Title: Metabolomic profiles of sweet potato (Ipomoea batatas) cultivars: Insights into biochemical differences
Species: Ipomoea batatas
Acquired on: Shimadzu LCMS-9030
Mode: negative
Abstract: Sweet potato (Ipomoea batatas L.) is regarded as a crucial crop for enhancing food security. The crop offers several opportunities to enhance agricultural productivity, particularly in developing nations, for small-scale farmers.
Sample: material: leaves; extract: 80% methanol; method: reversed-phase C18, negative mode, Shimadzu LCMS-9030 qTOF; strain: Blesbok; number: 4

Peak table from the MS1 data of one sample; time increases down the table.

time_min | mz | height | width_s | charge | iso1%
0.62 | 363.0342 | 1.5e3 | 4 | - | -
0.62 | 195.0506 | 1.4e3 | 4 | - | -
0.62 | 531.8312 | 9.8e2 | 6 | - | -
0.62 | 404.4516 | 9.0e2 | 3 | - | -
0.62 | 405.2332 | 8.0e2 | 1 | - | -
0.63 | 165.0401 | 3.0e3 | 4 | - | -
0.63 | 267.0720 | 1.1e3 | 6 | - | -
0.63 | 418.0070 | 9.8e2 | 9 | - | -
0.63 | 507.1568 | 1.8e3 | 3 | - | -
0.63 | 365.0755 | 1.1e3 | 4 | - | -
0.63 | 432.8773 | 8.0e2 | 5 | - | -
0.63 | 475.1310 | 2.4e3 | 4 | - | -
0.63 | 421.0396 | 1.7e3 | 4 | 1 | 37
0.63 | 435.1262 | 7.9e2 | 6 | - | -
0.64 | 453.1069 | 2.6e3 | 4 | - | -
0.64 | 233.9657 | 1.6e3 | 6 | - | -
0.64 | 226.9967 | 9.8e2 | 7 | - | -
0.65 | 533.1383 | 8.4e2 | 4 | - | -
0.65 | 241.0120 | 8.1e2 | 6 | - | -
0.65 | 254.0518 | 2.5e3 | 5 | - | -
0.65 | 645.0260 | 9.5e2 | 4 | - | -
0.65 | 601.1754 | 8.8e2 | 4 | - | -
0.65 | 181.0716 | 1.0e3 | 9 | - | -
0.65 | 110.9848 | 8.8e2 | 11 | - | -
0.66 | 254.0155 | 2.3e3 | 7 | - | -
0.66 | 245.0432 | 8.1e2 | 10 | - | -
0.66 | 584.9949 | 8.7e2 | 6 | - | -
0.66 | 707.0196 | 8.2e2 | 6 | - | -
0.66 | 313.9411 | 8.9e2 | 3 | - | -
0.66 | 191.2716 | 7.9e2 | 2 | - | -
0.67 | 430.8792 | 2.9e3 | 6 | - | -
0.67 | 672.0451 | 1.8e3 | 6 | - | -
0.67 | 597.8678 | 9.5e2 | 5 | - | -
0.67 | 191.1312 | 1.5e3 | 3 | 3 | 26
0.67 | 571.0930 | 2.2e3 | 11 | - | -
0.67 | 384.9671 | 1.2e3 | 7 | - | -
0.67 | 236.0046 | 1.2e3 | 6 | - | -
0.67 | 259.0225 | 8.5e2 | 7 | - | -
0.68 | 726.8985 | 1.9e3 | 6 | 1 | 36
0.68 | 333.0611 | 1.8e3 | 5 | - | -
0.68 | 559.9121 | 1.1e3 | 6 | - | -
0.68 | 268.0313 | 9.2e2 | 7 | - | -
0.68 | 682.9464 | 9.1e2 | 7 | - | -
0.68 | 304.9916 | 8.1e2 | 6 | - | -
0.68 | 291.9713 | 2.6e3 | 9 | - | -
0.68 | 134.0173 | 1.4e3 | 5 | - | -
0.68 | 219.0145 | 9.6e2 | 12 | - | -
0.68 | 457.8792 | 9.1e2 | 9 | - | -
0.68 | 764.8554 | 1.4e3 | 5 | - | -
0.68 | 666.9595 | 8.4e2 | 6 | - | -
0.69 | 400.9535 | 1.7e3 | 7 | - | -
0.69 | 191.2415 | 9.1e2 | 2 | - | -
0.69 | 452.9643 | 8.5e2 | 6 | - | -
0.69 | 364.8998 | 1.4e3 | 7 | - | -
0.69 | 313.9433 | 8.7e2 | 4 | - | -
0.70 | 460.9584 | 2.7e3 | 7 | - | -
0.70 | 326.9436 | 2.4e3 | 9 | - | -
0.70 | 918.9258 | 1.5e3 | 6 | - | -
0.70 | 824.8694 | 1.3e3 | 6 | - | -
0.70 | 415.0055 | 1.1e3 | 9 | - | -
0.70 | 712.9180 | 8.5e2 | 3 | - | -
0.70 | 554.9647 | 8.2e2 | 4 | - | -
0.70 | 470.9589 | 9.0e2 | 6 | - | -
0.70 | 586.9105 | 8.4e2 | 6 | - | -
0.70 | 570.9280 | 8.3e2 | 7 | - | -
0.70 | 130.9981 | 7.9e2 | 7 | - | -
0.71 | 644.9892 | 1.5e3 | 7 | - | -
0.71 | 145.0139 | 1.4e3 | 6 | - | -
0.71 | 808.8844 | 9.7e2 | 6 | - | -
0.71 | 444.9722 | 1.9e3 | 9 | - | -
0.71 | 480.9333 | 1.7e3 | 8 | - | -
0.71 | 318.9709 | 1.4e3 | 13 | - | -
0.71 | 629.0046 | 1.0e3 | 9 | - | -
0.71 | 319.0536 | 8.5e2 | 2 | - | -
0.71 | 482.9319 | 8.2e2 | 8 | - | -
0.71 | 846.8399 | 8.2e2 | 4 | - | -
0.71 | 557.9315 | 9.3e2 | 5 | - | -
0.72 | 433.0029 | 2.7e3 | 8 | - | -
0.72 | 594.8850 | 1.9e3 | 7 | - | -
0.72 | 356.9268 | 1.4e3 | 11 | - | -
0.72 | 407.0164 | 1.2e3 | 7 | - | -
0.72 | 191.2433 | 1.1e3 | 1 | - | -
0.72 | 652.9867 | 1.0e3 | 6 | - | -
0.72 | 956.8807 | 9.8e2 | 5 | - | -
0.72 | 684.9550 | 9.6e2 | 6 | - | -
0.72 | 712.9114 | 8.2e2 | 3 | - | -
0.72 | 710.9146 | 1.6e3 | 6 | - | -
0.72 | 239.0774 | 1.4e3 | 10 | - | -
0.72 | 673.9606 | 1.2e3 | 5 | - | -
0.72 | 596.8837 | 7.9e2 | 3 | - | -
0.72 | 454.9736 | 9.5e2 | 7 | - | -
0.73 | 547.0385 | 2.0e3 | 10 | - | -
0.73 | 635.0022 | 1.8e3 | 6 | 1 | 39
0.73 | 502.9874 | 1.3e3 | 6 | - | -
0.73 | 902.9424 | 1.1e3 | 6 | - | -
0.73 | 700.9416 | 8.2e2 | 5 | - | -
0.73 | 672.9581 | 3.4e3 | 6 | - | -
0.73 | 193.0245 | 3.1e3 | 9 | - | -
0.73 | 674.9576 | 1.2e3 | 6 | - | -
0.73 | 597.0439 | 1.1e3 | 5 | - | -
